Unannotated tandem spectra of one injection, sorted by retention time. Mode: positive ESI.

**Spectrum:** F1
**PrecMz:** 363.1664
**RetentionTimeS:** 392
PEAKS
218.1774[100]
259.2168[74]
309.1594[70]
275.1398[66]
217.1708[61]
120.0796[44]
192.1618[42]
233.2028[36]
279.1885[28]
144.0440[26]
190.1463[24]
156.0464[24]
220.0888[24]
232.1896[23]

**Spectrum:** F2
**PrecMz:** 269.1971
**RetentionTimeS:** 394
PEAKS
269.2003[100]
120.0794[91]
224.1424[46]
252.1494[43]
226.1450[34]
121.0823[29]
130.0648[22]
160.0200[22]
103.0531[21]
225.1394[20]
199.1243[18]
209.1186[18]
185.1078[16]
144.0804[16]

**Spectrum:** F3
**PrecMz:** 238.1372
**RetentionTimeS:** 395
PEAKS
235.2164[100]
120.0798[63]
149.1073[49]
117.0584[49]
105.0330[43]
130.0634[35]
118.0618[28]
109.0747[26]
191.0843[25]
194.0884[24]
236.2228[23]
190.0294[22]
128.0486[19]
157.0484[19]

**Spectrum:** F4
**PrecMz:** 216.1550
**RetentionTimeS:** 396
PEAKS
146.1169[100]
156.1380[22]
191.0861[13]
147.1197[9]
132.1022[9]
128.0612[4]
143.0843[4]
190.0779[4]
192.0935[4]
97.0643[3]
115.0536[3]
170.0993[3]
142.0668[3]
144.0815[2]

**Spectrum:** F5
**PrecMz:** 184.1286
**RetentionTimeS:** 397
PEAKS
115.0533[100]
142.0646[33]
170.0598[23]
97.9665[17]
134.9792[15]
143.0589[13]
100.9295[13]
148.9906[12]
116.9668[11]
116.0617[11]
95.0594[9]
123.0668[9]
174.0400[9]
107.0090[9]

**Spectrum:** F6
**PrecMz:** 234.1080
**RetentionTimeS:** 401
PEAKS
119.0483[100]
188.1071[24]
104.0485[16]
118.0643[14]
119.0719[11]
160.1117[8]
117.0557[8]
120.0516[7]
190.0327[5]
206.1164[4]
149.1077[4]
120.0788[4]
162.0359[3]
144.0423[3]

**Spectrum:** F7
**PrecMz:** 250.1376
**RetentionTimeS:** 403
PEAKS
120.0797[100]
103.0205[44]
146.1169[41]
172.1118[36]
248.2115[31]
103.0527[30]
188.1096[22]
120.0476[16]
130.0650[13]
204.1521[11]
123.0919[10]
166.0850[10]
200.1063[10]
122.0849[9]

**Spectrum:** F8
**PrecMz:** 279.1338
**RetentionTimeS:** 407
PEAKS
220.0880[100]
192.0930[97]
191.0854[61]
203.0852[28]
202.0775[21]
205.1007[18]
204.0920[18]
221.0910[16]
193.0972[14]
219.0802[9]
190.0780[8]
105.0327[8]
115.0525[6]
235.1112[6]

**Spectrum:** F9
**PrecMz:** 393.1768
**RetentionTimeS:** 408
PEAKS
227.0840[100]
149.0219[89]
199.0893[88]
229.1325[88]
114.0001[85]
116.0694[83]
144.0436[74]
390.2155[74]
160.0225[68]
230.1179[67]
130.0848[57]
203.0629[57]
319.2228[51]
275.1389[50]

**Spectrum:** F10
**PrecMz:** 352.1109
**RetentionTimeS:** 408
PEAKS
272.1263[100]
140.1059[99]
349.1931[57]
201.1385[41]
176.0527[34]
144.0439[33]
158.0849[31]
348.2111[27]
107.0469[23]
111.0784[22]
120.0805[22]
195.1488[20]
216.0890[20]
187.1177[19]

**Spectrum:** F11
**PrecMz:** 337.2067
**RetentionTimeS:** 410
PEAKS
337.2103[100]
238.1410[55]
289.0650[47]
120.0807[40]
144.0440[28]
224.1234[22]
130.0649[19]
215.0794[18]
142.1224[17]
261.0696[16]
145.0760[16]
130.0847[16]
105.0694[15]
134.9560[15]

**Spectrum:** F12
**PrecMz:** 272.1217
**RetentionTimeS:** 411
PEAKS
144.0438[100]
111.9844[19]
269.2016[16]
116.0487[15]
167.0605[10]
145.0465[9]
129.9954[5]
228.1022[5]
226.1455[5]
130.0653[5]
185.0708[4]
270.2045[3]
140.0493[2]

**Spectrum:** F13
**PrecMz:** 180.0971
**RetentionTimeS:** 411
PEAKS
120.0800[100]
103.0533[71]
121.0838[12]
104.0557[8]
121.0640[5]
105.0443[5]
105.0327[4]
97.9671[3]
95.0490[2]
101.0021[2]

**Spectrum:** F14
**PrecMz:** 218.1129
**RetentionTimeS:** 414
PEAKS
120.0799[100]
191.0856[23]
103.0529[20]
128.0615[11]
143.0842[11]
157.0885[11]
172.1129[11]
115.0537[9]
121.0829[9]
132.1023[8]
129.0678[8]
146.1170[7]
156.0804[6]
192.0915[6]

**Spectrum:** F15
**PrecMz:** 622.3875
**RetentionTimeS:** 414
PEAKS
337.2102[100]
622.3942[65]
213.1229[34]
120.0801[27]
233.1656[27]
338.2118[25]
116.0689[21]
369.1813[19]
345.0719[16]
218.1170[13]
142.1232[12]
224.1245[11]
344.1446[10]
242.1470[10]

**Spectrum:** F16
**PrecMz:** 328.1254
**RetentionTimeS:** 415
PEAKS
120.0800[100]
180.1016[27]
121.0830[14]
190.1221[14]
144.0435[14]
250.1448[7]
116.0691[5]
131.0470[4]
129.0695[4]
163.0750[4]
218.1163[4]
270.2056[4]
158.0935[3]
175.1192[3]

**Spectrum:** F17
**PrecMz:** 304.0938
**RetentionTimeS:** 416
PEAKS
304.0974[100]
144.0439[99]
225.1390[73]
159.0563[67]
211.1224[62]
120.0792[50]
118.0649[46]
144.0797[42]
108.0781[41]
257.0926[31]
134.9550[27]
261.1383[27]
117.0702[25]
116.0483[25]

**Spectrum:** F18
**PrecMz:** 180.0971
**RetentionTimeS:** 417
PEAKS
120.0803[100]
103.0534[67]
121.0648[13]
121.0835[12]
97.9675[12]
101.0030[11]
122.0933[9]
104.0559[6]
105.0407[6]
124.0723[6]
144.0542[6]
154.0666[5]
107.0587[5]
119.0716[5]

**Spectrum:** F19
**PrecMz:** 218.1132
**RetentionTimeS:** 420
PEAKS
128.0613[100]
115.0534[82]
143.0848[65]
142.0648[41]
129.0685[40]
170.0968[37]
155.0609[20]
168.0810[17]
153.0686[15]
144.0868[13]
116.0580[11]
191.0854[9]
127.0534[8]
154.0655[8]

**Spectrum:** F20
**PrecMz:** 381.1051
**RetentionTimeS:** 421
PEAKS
293.2023[100]
379.2388[62]
323.1758[62]
294.2054[32]
295.1443[25]
232.1923[21]
144.0437[18]
324.1786[17]
296.1492[16]
182.0495[16]
309.1620[14]
251.1537[14]
265.1686[14]
145.0768[13]

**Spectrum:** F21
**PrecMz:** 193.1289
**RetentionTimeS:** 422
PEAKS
148.1117[100]
151.0856[70]
193.1328[63]
133.0872[61]
150.0784[60]
120.0805[59]
123.0555[52]
163.0863[42]
98.0586[39]
164.1071[39]
108.0794[37]
106.0650[28]
124.1099[25]
105.0687[24]

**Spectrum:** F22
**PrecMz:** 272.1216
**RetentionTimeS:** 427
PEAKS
212.1065[100]
214.0865[80]
199.1228[69]
213.1376[48]
272.1247[44]
227.1555[35]
242.1773[29]
184.1113[28]
117.0688[27]
184.0765[27]
255.1484[22]
200.1270[21]
215.1560[21]
105.0688[21]

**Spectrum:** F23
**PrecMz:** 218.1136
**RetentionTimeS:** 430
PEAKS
191.0851[100]
128.0616[60]
115.0537[48]
192.0921[28]
170.0976[24]
143.0850[19]
134.9557[18]
103.0545[17]
123.9750[14]
156.1378[14]
165.0688[13]
142.0675[12]
190.0766[12]
120.0801[11]

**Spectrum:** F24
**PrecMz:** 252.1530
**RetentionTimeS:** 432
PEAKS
120.0801[100]
143.0597[63]
103.0532[19]
144.0636[12]
132.1019[10]
128.0481[8]
118.0638[8]
116.0467[8]
115.0548[7]
121.0835[7]
177.1006[6]
134.9563[6]
105.0312[5]
156.0794[5]

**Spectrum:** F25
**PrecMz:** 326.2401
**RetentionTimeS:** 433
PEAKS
252.1569[100]
279.1533[25]
163.0874[19]
211.0898[19]
144.0437[15]
236.1135[9]
152.9468[9]
150.0789[9]
231.1473[9]
116.0700[8]
168.1372[8]
143.0358[8]
120.0809[7]
218.1428[7]

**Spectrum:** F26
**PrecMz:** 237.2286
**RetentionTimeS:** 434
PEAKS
104.0484[100]
105.0324[73]
169.0764[46]
117.0559[26]
234.0924[19]
128.0501[17]
105.0512[17]
152.1286[14]
118.0634[13]
106.0362[10]
190.0303[9]
140.0466[8]
151.1229[7]
130.0626[7]

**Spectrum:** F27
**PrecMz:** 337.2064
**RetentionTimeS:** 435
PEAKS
144.0453[100]
337.2104[33]
224.1260[28]
210.1113[27]
109.0752[21]
255.1077[21]
130.9991[18]
179.9645[17]
238.1078[17]
120.0804[16]
143.0586[16]
242.1198[15]
118.0650[14]
134.9547[14]

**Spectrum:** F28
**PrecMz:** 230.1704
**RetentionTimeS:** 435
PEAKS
146.1172[100]
104.0485[49]
105.0323[14]
147.1206[11]
156.0802[9]
212.1077[7]
129.0693[5]
228.1022[5]
206.0959[5]
115.0535[4]
170.1518[4]
184.1116[4]
141.0681[4]
144.0777[3]

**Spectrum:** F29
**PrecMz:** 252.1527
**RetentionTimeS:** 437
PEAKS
105.0326[100]
120.0805[42]
143.0594[10]
235.0749[10]
103.0532[8]
121.0843[8]
106.0369[6]
179.0831[6]
118.0650[5]
104.0488[4]
121.0643[4]
133.0610[4]
203.0832[4]
195.0976[4]

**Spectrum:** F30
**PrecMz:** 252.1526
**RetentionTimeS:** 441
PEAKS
120.0800[100]
103.0517[14]
134.9774[12]
131.8462[12]
116.9680[12]
119.0707[11]
124.0752[9]
165.0976[9]
112.0362[9]
128.1045[8]
122.0242[8]
121.0863[8]
208.1007[8]
128.0630[8]

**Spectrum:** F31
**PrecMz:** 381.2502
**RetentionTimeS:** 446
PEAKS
381.2534[100]
120.0801[37]
275.1752[28]
245.2011[12]
353.1513[7]
276.1771[6]
303.0972[4]
192.1608[4]
256.1693[4]
121.0831[3]
334.0973[3]
246.2032[2]
222.0956[2]
129.1013[2]

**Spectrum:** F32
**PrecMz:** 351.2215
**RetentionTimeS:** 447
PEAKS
120.0799[100]
238.1407[21]
351.2266[21]
347.2694[13]
140.1070[13]
121.0832[12]
190.1237[11]
156.1377[8]
156.0469[7]
204.1391[6]
154.0829[5]
130.0639[4]
259.2148[4]
115.0542[4]

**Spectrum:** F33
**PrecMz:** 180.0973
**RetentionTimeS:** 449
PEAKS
120.0803[100]
103.0528[82]
121.0828[16]
104.0554[12]
101.0015[7]
121.0660[5]
136.0972[5]
97.9680[4]
118.0629[4]
105.0412[3]
135.0915[3]
102.0483[2]
116.0489[2]
144.0439[2]

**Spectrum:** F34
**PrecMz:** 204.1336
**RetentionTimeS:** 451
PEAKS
120.0797[100]
191.0833[19]
190.0761[15]
103.0530[15]
202.0780[13]
155.0609[12]
189.0704[11]
176.0630[11]
127.0500[9]
128.0598[8]
192.0878[6]
134.9566[6]
142.0618[6]
118.0618[5]

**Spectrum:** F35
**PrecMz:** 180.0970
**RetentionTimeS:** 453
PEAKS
120.0800[100]
103.0533[57]
121.0828[10]
121.0641[7]
104.0564[7]
105.0443[4]

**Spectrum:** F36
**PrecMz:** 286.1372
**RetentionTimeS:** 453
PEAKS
143.0598[100]
252.1133[81]
114.0901[58]
253.1187[35]
284.1391[28]
224.1184[26]
192.0891[18]
221.0910[17]
118.0635[17]
119.0484[15]
120.0794[15]
130.0642[14]
226.1322[11]
160.0210[10]

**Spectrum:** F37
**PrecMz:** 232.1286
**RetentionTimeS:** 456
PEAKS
146.1174[100]
120.0798[45]
212.1075[20]
203.0855[18]
107.0726[18]
142.9998[16]
184.1118[15]
124.9927[12]
125.0702[11]
106.0686[11]
129.0680[11]
130.0644[11]
147.1192[9]
155.0618[9]

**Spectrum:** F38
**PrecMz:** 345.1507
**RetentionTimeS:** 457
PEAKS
120.0807[100]
180.1007[71]
155.0710[34]
144.0448[29]
134.9539[25]
130.0855[19]
270.1140[18]
220.0920[16]
160.0604[14]
126.0553[13]
154.0629[13]
193.0959[13]
105.0700[13]
257.1066[13]

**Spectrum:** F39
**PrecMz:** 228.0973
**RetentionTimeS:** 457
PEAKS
146.1178[100]
182.0966[24]
127.0526[18]
115.0528[18]
154.0637[16]
171.0922[14]
212.1063[14]
117.0710[13]
144.0808[13]
202.0774[13]
140.0482[11]
199.0855[11]
103.0542[11]
184.0778[11]

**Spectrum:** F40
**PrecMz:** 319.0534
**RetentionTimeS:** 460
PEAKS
253.0432[100]
240.0352[74]
301.0471[45]
254.0472[20]
241.0396[14]
172.0213[10]
261.1395[9]
262.1456[7]
221.0712[7]
169.0538[6]
302.0490[5]
242.0325[5]
105.0328[5]
212.0411[5]

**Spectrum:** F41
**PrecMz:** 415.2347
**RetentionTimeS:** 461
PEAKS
415.2379[100]
309.1606[27]
279.1867[15]
149.0232[12]
310.1621[7]
144.0430[7]
160.0204[5]
265.1698[3]
130.0659[3]
258.1018[3]
280.1896[3]
120.0790[3]
226.1440[3]
196.0884[2]

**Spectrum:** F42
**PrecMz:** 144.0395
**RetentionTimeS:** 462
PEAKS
116.0487[100]
117.0524[11]
100.9449[5]
113.0363[5]
118.0523[5]
118.0637[5]
128.9345[5]
126.0239[4]
103.0023[4]
103.9747[4]
120.0433[4]
116.0710[3]
103.0511[3]
121.9650[3]

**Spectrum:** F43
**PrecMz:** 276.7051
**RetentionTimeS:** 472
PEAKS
220.0881[100]
192.0933[95]
191.0853[53]
202.0765[27]
203.0861[24]
204.0939[16]
205.1010[10]
235.1110[9]
172.1129[8]
185.0501[8]
219.0790[7]
105.0324[7]
190.0787[6]
155.0598[6]

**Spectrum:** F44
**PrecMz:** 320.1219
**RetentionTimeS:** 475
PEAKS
320.1250[100]
143.0586[46]
144.0677[24]
150.0917[22]
118.0647[14]
134.9771[12]
116.0480[10]
144.0432[8]
120.0777[8]
103.0521[8]
121.0788[7]
162.9723[7]
214.0588[6]
245.1272[6]

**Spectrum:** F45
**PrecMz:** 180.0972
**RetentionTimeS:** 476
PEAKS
120.0795[100]
103.0536[70]
101.0019[14]
105.0449[9]
121.0639[6]
97.9655[5]
104.0553[5]
115.0529[5]
118.0650[4]
135.0801[3]
105.0810[3]
108.0770[3]
126.9643[3]
95.0855[3]

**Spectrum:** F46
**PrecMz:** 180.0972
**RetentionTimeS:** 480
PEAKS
149.0228[100]
120.0804[71]
121.0282[56]
101.0023[54]
103.0534[50]
115.0543[21]
150.0244[15]
97.9662[11]
101.9489[10]
135.0792[9]
117.0700[8]
118.0629[8]
123.0113[8]
142.0636[8]

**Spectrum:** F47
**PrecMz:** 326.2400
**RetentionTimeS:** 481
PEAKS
310.0980[100]
245.0786[52]
255.0911[47]
311.1016[23]
134.9770[18]
152.9457[18]
252.1563[17]
120.0803[13]
246.0771[12]
282.1001[11]
256.0970[10]
151.0074[8]
211.1452[8]
180.1030[7]

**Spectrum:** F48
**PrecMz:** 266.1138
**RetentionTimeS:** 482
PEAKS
120.0801[100]
253.0419[23]
97.9678[20]
191.0859[20]
202.0800[19]
180.1031[18]
220.0868[16]
192.0916[15]
115.0530[13]
254.0487[12]
152.0672[10]
172.0244[10]
118.0643[9]
167.0736[9]

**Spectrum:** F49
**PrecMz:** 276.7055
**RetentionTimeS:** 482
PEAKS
220.0883[100]
192.0931[94]
191.0856[77]
203.0853[37]
229.1335[36]
202.0782[26]
201.1026[24]
121.0641[16]
205.0997[13]
230.1407[12]
219.0807[11]
204.0932[10]
235.1116[10]
190.0781[10]

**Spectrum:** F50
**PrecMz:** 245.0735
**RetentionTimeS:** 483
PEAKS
120.0811[100]
154.0740[44]
220.0901[30]
98.0595[29]
156.0920[25]
123.0061[22]
198.1283[21]
119.0464[21]
168.9167[21]
172.1125[21]
155.0691[17]
191.0835[16]
128.0620[16]
139.0330[16]

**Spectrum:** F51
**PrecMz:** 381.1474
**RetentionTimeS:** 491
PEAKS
381.1525[100]
295.1162[27]
195.0627[21]
260.0941[20]
281.0992[15]
209.0791[11]
278.1039[9]
231.0904[4]
303.1002[4]
333.1628[3]
279.1056[3]
261.0951[3]
155.0609[3]
210.0828[3]

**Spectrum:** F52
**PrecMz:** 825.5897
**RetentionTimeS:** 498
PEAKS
326.2437[100]
439.3272[52]
196.1328[24]
213.1596[19]
552.4114[19]
327.2471[18]
440.3305[12]
185.1647[8]
142.0856[7]
665.4944[6]
553.4133[6]
114.0905[4]
666.4973[2]
441.3341[2]

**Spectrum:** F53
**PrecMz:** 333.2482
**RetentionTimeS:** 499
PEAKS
252.1558[100]
213.1601[47]
220.1678[42]
276.7091[41]
260.1991[41]
114.0915[40]
175.0328[38]
123.1156[33]
179.9645[33]
147.1127[31]
279.2292[26]
153.1272[25]
271.1863[24]
101.9495[24]

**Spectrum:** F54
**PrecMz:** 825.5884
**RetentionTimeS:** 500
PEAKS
326.2439[100]
439.3277[46]
552.4117[22]
196.1329[18]
327.2473[18]
440.3313[13]
213.1600[13]
553.4144[7]
665.4955[7]
185.1648[5]
142.0856[5]
227.1752[3]
666.4985[2]

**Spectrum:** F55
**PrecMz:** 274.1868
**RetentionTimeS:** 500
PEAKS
222.0599[100]
230.0977[75]
250.0532[55]
192.0932[46]
197.1287[43]
105.0340[41]
156.0444[38]
128.0512[36]
258.0897[35]
227.0637[32]
231.0880[32]
174.0374[30]
232.0927[29]
117.0547[28]

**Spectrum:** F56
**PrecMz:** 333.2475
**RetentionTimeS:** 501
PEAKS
252.1555[100]
179.9641[63]
197.9743[58]
220.1654[58]
171.1491[47]
330.1742[43]
185.1639[40]
213.1579[39]
147.1133[33]
191.1173[33]
329.1866[33]
326.2414[33]
175.0385[30]
257.9763[26]

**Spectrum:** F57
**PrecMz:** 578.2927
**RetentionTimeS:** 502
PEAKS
269.1283[100]
338.1856[60]
310.1910[45]
366.1811[38]
213.1238[34]
241.1344[27]
270.1317[22]
249.1234[20]
339.1884[15]
463.2333[11]
311.1948[9]
367.1854[7]
214.1277[5]
303.0990[5]

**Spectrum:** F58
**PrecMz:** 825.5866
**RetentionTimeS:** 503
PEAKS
326.2435[100]
439.3279[44]
552.4102[27]
327.2468[16]
213.1585[15]
196.1335[14]
440.3319[13]
142.0860[8]
553.4126[7]
665.4909[6]
666.4963[5]
185.1642[4]
554.4188[3]
227.1755[3]

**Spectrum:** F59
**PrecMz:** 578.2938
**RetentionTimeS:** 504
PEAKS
269.1281[100]
338.1860[66]
310.1913[44]
213.1237[35]
366.1822[31]
241.1340[27]
270.1308[17]
249.1235[15]
339.1901[12]
311.1933[8]
463.2331[7]
303.0997[6]
242.1375[5]
367.1882[4]

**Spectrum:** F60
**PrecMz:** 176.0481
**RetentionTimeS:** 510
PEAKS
160.0217[100]
161.0282[28]
143.0724[19]
117.0562[15]
162.0183[6]
133.0098[5]
115.0528[3]
130.0637[3]
116.0493[3]
128.0479[3]
142.0642[3]
101.0023[2]
144.0771[2]

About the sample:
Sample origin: Photorhabdus or Xenorhabdus
Instrument: impact
Preparation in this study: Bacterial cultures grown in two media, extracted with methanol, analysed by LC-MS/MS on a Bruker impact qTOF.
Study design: A screen of 114 Photorhabdus and Xenorhabdus strains from Thailand, each extracted with methanol after growth in two different media. The aim is to profile the secondary metabolites of the strains.
Material: bacterial culture extract
Extract: methanol
Method: Bruker impact qTOF LC-MS/MS
Project: PhotoXeno Thai screen
